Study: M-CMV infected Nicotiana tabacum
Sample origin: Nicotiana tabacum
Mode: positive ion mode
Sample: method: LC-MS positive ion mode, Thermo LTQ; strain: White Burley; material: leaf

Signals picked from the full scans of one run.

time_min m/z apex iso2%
3.39 411.4 4.6e4 -
3.39 412.4 2.1e4 -
3.39 229.2 1.8e4 -
3.39 435.4 1.0e4 -
3.39 437.5 9.8e3 -
3.40 270.2 2.2e4 -
3.40 740.5 2.2e4 -
3.40 790.2 1.6e4 -
3.40 252.2 1.6e4 -
3.40 406.2 1.5e4 -
3.40 371.2 1.4e4 -
3.40 257.2 1.4e4 -
3.40 223.1 1.3e4 -
3.40 296.0 1.3e4 -
3.40 365.3 1.2e4 -
3.40 454.7 1.2e4 -
3.40 466.1 1.0e4 -
3.40 430.2 9.8e3 -
3.40 444.2 9.5e3 -
3.41 538.2 2.9e4 -
3.41 908.6 1.9e4 -
3.41 329.3 1.8e4 -
3.41 519.2 1.7e4 -
3.41 119.0 1.4e4 -
3.41 463.3 1.3e4 -
3.41 309.2 1.3e4 -
3.41 449.5 1.3e4 -
3.41 431.4 1.2e4 -
3.41 543.4 1.0e4 -
3.41 357.3 9.7e3 -
3.42 305.2 4.7e4 -
3.42 552.2 2.2e4 -
3.42 381.4 1.6e4 -
3.42 246.2 1.3e4 -
3.42 717.5 2.3e4 -
3.42 80.2 1.0e4 -
3.43 573.5 1.5e4 -
3.43 551.1 1.2e4 -
3.43 716.5 8.6e3 -
3.44 686.3 2.7e4 -
3.44 298.1 2.6e4 -
3.44 688.3 2.2e4 20
3.44 873.5 1.9e4 -
3.44 717.0 8.8e3 -
3.45 303.5 2.7e4 -
3.45 325.3 1.2e4 -
3.45 258.2 1.1e4 -
3.45 173.1 3.3e4 -
3.45 886.2 1.6e4 -
3.46 224.1 1.5e4 -
3.46 295.0 1.0e4 -
3.47 313.3 1.9e4 -
3.47 175.1 1.8e4 -
3.47 608.6 1.6e4 -
3.47 415.5 9.3e3 -
3.47 513.2 8.6e3 -
3.48 508.2 2.1e4 -
3.48 146.1 2.0e4 -
3.48 157.1 1.5e4 -
3.48 378.2 2.2e4 -
3.48 383.4 1.2e4 -
3.48 790.1 1.1e4 -
3.48 384.3 1.0e4 -
3.49 232.1 1.7e4 -
3.49 407.4 1.3e4 -
3.49 363.3 1.2e4 -
3.49 272.2 1.1e4 -
3.50 361.4 2.4e4 -
3.50 537.3 2.2e4 -
3.50 165.1 1.8e4 -
3.50 233.3 1.4e4 -
3.50 362.4 1.3e4 -
3.50 284.1 9.1e3 -
3.50 487.4 8.9e3 -
3.50 347.3 4.8e4 20
3.50 538.1 4.5e4 -
3.50 293.3 1.5e4 -
3.50 86.2 1.2e4 -
3.50 587.5 9.4e3 -
3.50 543.4 9.3e3 -
3.51 161.1 2.4e4 -
3.51 292.2 1.5e4 -
3.51 128.1 9.0e3 -
3.52 394.4 8.7e3 -
3.53 569.7 4.1e4 -
3.53 666.5 3.2e4 -
3.53 327.3 2.9e4 -
3.53 173.1 2.8e4 -
3.53 326.2 2.7e4 -
3.53 331.3 1.7e4 -
3.53 779.2 1.3e4 -
3.53 388.4 3.9e4 -
3.53 790.0 1.2e4 -
3.54 839.2 3.4e4 -
3.54 355.3 2.2e4 -
3.54 350.1 1.3e4 -
3.54 286.3 1.3e4 -
3.54 838.7 9.4e3 -
3.55 453.6 1.2e4 -
3.55 344.3 3.3e4 -
3.55 335.3 3.2e4 -
3.55 216.2 3.1e4 -
3.55 345.3 1.6e4 -
3.55 652.5 1.4e4 -
3.55 310.2 1.1e4 -
3.56 821.4 3.3e4 -
3.56 503.7 1.5e4 -
3.56 296.0 1.1e4 -
3.56 820.6 1.1e4 -
3.56 843.5 8.6e3 -
3.57 320.3 2.5e4 -
3.57 178.1 2.4e4 -
3.57 348.2 1.0e4 -
3.57 523.5 9.9e3 -
3.58 347.1 2.2e4 -
3.58 295.3 1.9e4 -
3.58 294.3 1.6e4 -
3.58 523.2 9.8e3 -
3.58 841.5 8.8e3 -
3.58 166.2 3.8e4 -
3.58 299.2 2.8e4 -
3.58 614.0 1.9e4 -
3.58 494.3 1.4e4 -
3.58 495.3 1.3e4 -
3.58 397.4 1.2e4 -
3.58 461.8 1.2e4 -
3.58 718.2 8.8e3 -
3.59 411.4 4.8e4 -
3.59 612.1 2.5e4 -
3.59 617.4 1.8e4 -
3.59 506.2 1.6e4 -
3.59 581.4 1.4e4 -
3.59 312.2 1.2e4 -
3.59 339.2 1.1e4 -
3.59 667.9 9.0e3 -
3.59 413.4 4.6e4 -
3.59 596.2 4.5e4 22
3.59 412.6 4.0e4 -
3.59 416.3 3.8e4 -
3.59 611.3 3.4e4 -
3.59 360.3 3.3e4 -
3.59 406.1 3.2e4 -
3.59 450.1 3.1e4 -
3.59 361.1 3.1e4 -
3.59 220.1 2.9e4 -
3.59 417.3 2.5e4 -
3.59 338.3 2.3e4 -
3.59 613.1 2.1e4 -
3.59 254.2 2.1e4 -
3.59 427.4 2.0e4 -
3.59 516.6 1.9e4 -
3.59 327.3 1.8e4 -
3.59 733.2 1.6e4 -
3.59 362.2 1.5e4 -
3.59 362.9 1.5e4 -
3.59 289.2 1.3e4 -
3.59 615.0 1.2e4 -
3.59 599.8 1.2e4 -
3.59 536.9 1.1e4 -
3.59 760.3 1.1e4 -
3.59 655.8 1.1e4 -
3.59 619.2 1.1e4 -
3.59 527.5 9.9e3 -
3.60 414.7 4.9e4 -
3.60 165.3 4.4e4 -
3.60 449.1 4.1e4 -
3.60 337.3 3.7e4 -
3.60 579.3 3.6e4 -
3.60 445.2 3.5e4 -
3.60 420.3 3.4e4 -
3.60 330.4 3.1e4 -
3.60 405.2 2.6e4 -
3.60 316.2 2.4e4 -
3.60 359.2 2.3e4 -
3.60 518.1 2.0e4 -
3.60 328.5 1.8e4 -
3.60 370.2 1.7e4 -
3.60 226.2 1.6e4 -
3.60 429.6 1.5e4 -
3.60 419.3 1.4e4 -
3.60 253.4 1.4e4 -
3.60 457.0 1.3e4 -
3.60 475.5 1.1e4 -
3.60 318.3 1.1e4 -
3.60 626.4 1.0e4 -
3.60 570.2 9.7e3 -
3.60 430.8 9.7e3 -
3.60 532.7 9.6e3 -
3.60 491.2 9.4e3 -
3.60 566.4 9.0e3 -
3.60 441.8 8.6e3 -
3.61 376.5 5.2e4 -
3.61 331.3 4.2e4 -
3.61 517.3 3.4e4 -
3.61 228.0 2.7e4 -
3.61 418.3 2.2e4 -
3.61 504.1 2.1e4 -
3.61 340.3 1.9e4 -
3.61 374.3 1.9e4 -
3.61 599.1 1.9e4 -
